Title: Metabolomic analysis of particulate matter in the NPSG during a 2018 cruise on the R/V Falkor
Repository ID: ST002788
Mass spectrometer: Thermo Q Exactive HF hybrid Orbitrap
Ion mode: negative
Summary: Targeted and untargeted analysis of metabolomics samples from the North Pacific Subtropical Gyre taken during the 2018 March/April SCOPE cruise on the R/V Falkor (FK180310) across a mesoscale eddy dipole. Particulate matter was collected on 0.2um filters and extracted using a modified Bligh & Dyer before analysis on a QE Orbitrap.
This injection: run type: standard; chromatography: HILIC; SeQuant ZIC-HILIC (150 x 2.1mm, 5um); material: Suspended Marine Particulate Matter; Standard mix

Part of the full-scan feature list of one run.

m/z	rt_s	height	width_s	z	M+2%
203.057	1185	1.6e5	6	-	-
157.015	1185	1.6e5	81	-	-
190.062	1185	1.5e5	15	-	-
159.031	1185	1.5e5	6	-	-
151.051	1185	1.4e5	6	-	-
204.089	1185	1.4e5	8	-	-
147.030	1185	1.2e5	17	-	-
226.054	1188	1.2e5	10	-	-
101.060	1189	1.7e5	17	-	-
174.974	1189	1.2e5	29	-	-
114.985	1189	1.1e5	16	-	-
140.965	1190	9.6e5	91	-	-
60.983	1190	9.4e5	10	-	-
277.918	1190	1.2e5	8	-	-
60.016	1190	1.1e5	13	-	-
171.138	1191	1.2e5	38	-	-
85.028	1191	1.2e5	5	-	-
228.089	1194	1.3e5	12	-	-
204.089	1195	1.4e5	7	-	-
112.039	1195	1.2e5	14	-	-
61.036	1196	2.2e5	28	-	-
304.921	1197	1.6e5	57	-	-
312.902	1197	1.3e5	13	-	-
60.976	1198	2.2e5	14	-	-
215.074	1198	1.8e5	78	-	-
257.922	1199	1.7e5	42	-	-
61.009	1199	1.5e5	19	-	-
103.039	1199	1.3e5	54	-	-
60.974	1201	1.9e5	36	-	-
110.035	1202	5.1e5	20	-	-
248.922	1202	2.2e5	47	-	-
121.028	1202	1.9e5	52	-	-
227.271	1202	1.8e5	16	-	-
84.008	1202	1.8e5	13	-	-
67.029	1202	1.7e5	26	-	-
72.992	1202	1.6e5	14	-	-
162.959	1202	1.4e5	26	-	-
155.999	1202	1.4e5	12	-	-
166.957	1202	1.3e5	30	-	-
158.035	1202	1.2e5	9	-	-
80.011	1203	3.3e5	52	-	-
122.967	1203	2.5e5	31	-	-
135.055	1203	1.8e5	20	-	-
60.979	1203	1.7e5	29	-	-
61.009	1204	1.7e5	16	-	-
60.869	1205	4.9e5	8	-	-
60.967	1205	4.5e5	15	-	-
61.027	1205	2.7e5	13	-	-
215.093	1205	1.4e5	24	-	-
158.046	1205	1.4e5	8	-	-
280.906	1205	1.4e5	10	-	-
60.983	1207	9.6e5	9	-	-
143.071	1207	1.3e5	32	-	-
66.009	1207	8.0e5	6	-	-
124.051	1207	6.0e5	15	-	-
125.035	1207	5.6e5	19	-	-
97.040	1207	4.3e5	16	-	-
138.066	1207	3.5e5	13	-	-
113.035	1207	3.0e5	6	-	-
94.004	1207	2.5e5	18	-	-
190.073	1207	2.5e5	13	-	-
127.050	1207	2.4e5	13	-	-
94.029	1207	2.4e5	29	-	-
76.987	1207	1.9e5	20	-	-
110.024	1207	1.5e5	21	-	-
104.024	1207	1.5e5	30	-	-
164.082	1207	1.2e5	10	-	-
65.997	1208	7.0e5	6	-	-
82.040	1208	5.7e5	14	-	-
69.008	1208	3.3e5	6	-	-
96.008	1208	2.7e5	6	-	-
191.093	1208	1.3e5	11	-	-
100.003	1208	1.2e5	17	-	-
107.024	1209	7.8e5	18	-	-
107.043	1209	4.9e5	28	-	-
111.055	1209	4.1e5	23	-	-
84.019	1209	2.5e5	13	-	-
76.003	1209	2.1e5	18	-	-
135.030	1209	1.9e5	17	-	-
98.035	1209	1.7e5	11	-	-
137.046	1209	1.5e5	19	-	-
107.037	1209	1.4e5	41	-	-
79.029	1209	1.3e5	8	-	-
141.030	1209	1.3e5	7	-	-
61.017	1210	5.2e5	8	-	-
129.055	1210	2.0e5	13	-	-
61.009	1210	1.7e5	5	-	-
61.005	1210	1.4e5	23	-	-
118.040	1211	7.0e5	22	-	-
120.019	1211	1.7e5	23	-	-
193.073	1211	1.7e5	6	-	-
158.035	1211	1.7e5	6	-	-
188.057	1211	1.4e5	13	-	-
151.050	1211	1.4e5	18	-	-
131.035	1212	8.5e5	24	-	-
157.051	1212	7.0e5	7	-	-
160.051	1212	4.7e5	8	-	-
187.062	1212	3.6e5	7	-	-
174.067	1212	2.6e5	29	-	-
191.057	1212	2.4e5	14	-	-
210.078	1212	2.1e5	7	-	-
228.089	1212	2.0e5	8	-	-
177.041	1212	1.9e5	9	-	-
243.100	1212	1.8e5	5	-	-
108.039	1212	1.8e5	31	-	-
176.046	1212	1.7e5	16	-	-
119.060	1212	1.7e5	19	-	-
115.029	1212	1.4e5	10	-	-
135.019	1212	1.3e5	19	-	-
230.105	1212	1.3e5	6	-	-
322.919	1212	1.3e5	14	-	-
196.062	1212	1.2e5	11	-	-
60.016	1212	1.2e5	6	-	-
117.018	1214	3.0e5	5	-	-
61.036	1214	2.6e5	36	-	-
96.056	1214	2.0e5	12	-	-
225.089	1214	1.2e5	9	-	-
151.062	1215	1.4e5	11	-	-
60.870	1216	5.9e5	17	-	-
61.027	1216	3.0e5	22	-	-
227.269	1216	2.0e5	16	-	-
111.936	1216	1.2e5	30	-	-
60.967	1217	5.1e5	17	-	-
172.976	1217	3.7e5	110	-	-
61.017	1218	4.0e5	13	-	-
165.041	1218	1.1e5	12	-	-
203.057	1219	1.3e5	19	-	-
116.933	1219	1.2e5	32	-	-
191.975	1220	1.4e5	44	-	-
143.070	1220	1.3e5	7	-	-
98.035	1221	1.2e5	13	-	-
191.093	1222	1.4e5	6	-	-
158.008	1222	1.1e5	21	-	-
99.044	1225	1.5e5	12	-	-
213.073	1225	1.4e5	14	-	-
162.067	1226	5.1e5	6	-	-
90.009	1226	5.0e5	5	-	-
123.055	1226	4.7e5	6	-	-
160.051	1226	4.7e5	4	-	-
116.024	1226	3.0e5	39	-	-
109.941	1226	2.2e5	63	-	-
119.060	1226	2.0e5	7	-	-
60.974	1226	1.8e5	17	-	-
61.009	1226	1.7e5	24	-	-
112.039	1226	1.5e5	6	-	-
165.077	1226	1.4e5	34	-	-
160.062	1226	1.3e5	7	-	-
96.969	1227	1.4e5	40	-	-
108.039	1227	1.3e5	6	-	-
123.901	1227	1.2e5	19	-	-
103.039	1228	1.4e5	58	-	-
192.972	1228	1.2e5	54	-	-
60.870	1229	5.3e5	21	-	-
61.027	1229	2.9e5	23	-	-
61.010	1229	1.9e5	15	-	-
186.933	1230	1.8e5	64	-	-
129.091	1230	1.2e5	45	-	-
248.923	1230	1.7e5	8	-	-
230.967	1230	1.2e5	5	-	-
257.921	1231	1.9e5	24	-	-
206.952	1231	1.6e5	57	-	-
184.937	1232	4.0e5	66	-	-
61.017	1232	4.0e5	9	-	-
177.041	1232	1.3e5	13	-	-
60.957	1233	2.5e5	7	-	-
183.067	1234	1.4e5	13	-	-
164.082	1234	1.4e5	14	-	-
322.919	1235	1.4e5	19	-	-
111.019	1238	3.8e5	15	-	-
134.071	1238	2.1e5	23	-	-
119.060	1238	1.4e5	13	-	-
156.000	1238	1.3e5	15	-	-
79.029	1238	1.2e5	6	-	-
123.055	1239	4.3e5	9	-	-
60.967	1239	3.0e5	9	-	-
135.970	1240	1.3e5	46	-	-
141.030	1240	1.2e5	14	-	-
210.078	1242	1.6e5	10	-	-
99.044	1242	1.1e5	18	-	-
61.003	1242	2.5e5	13	-	-
60.978	1242	1.3e5	16	-	-
114.019	1243	3.2e5	14	-	-
84.027	1243	1.8e5	8	-	-
100.039	1243	1.6e5	13	-	-
110.024	1243	1.6e5	9	-	-
198.956	1243	1.5e5	38	-	-
142.040	1243	1.4e5	10	-	-
112.039	1243	1.3e5	11	-	-
200.057	1243	1.3e5	13	-	-
158.046	1243	1.2e5	7	-	-
60.957	1245	1.8e5	6	-	-
120.056	1248	7.6e5	14	-	-
61.027	1248	2.6e5	18	-	-
76.003	1248	1.8e5	19	-	-
203.057	1248	1.3e5	11	-	-
154.061	1248	1.3e5	12	-	-
243.100	1248	1.3e5	17	-	-
60.983	1249	8.2e5	8	-	-
60.870	1249	5.1e5	8	-	-
227.267	1250	1.7e5	4	-	-
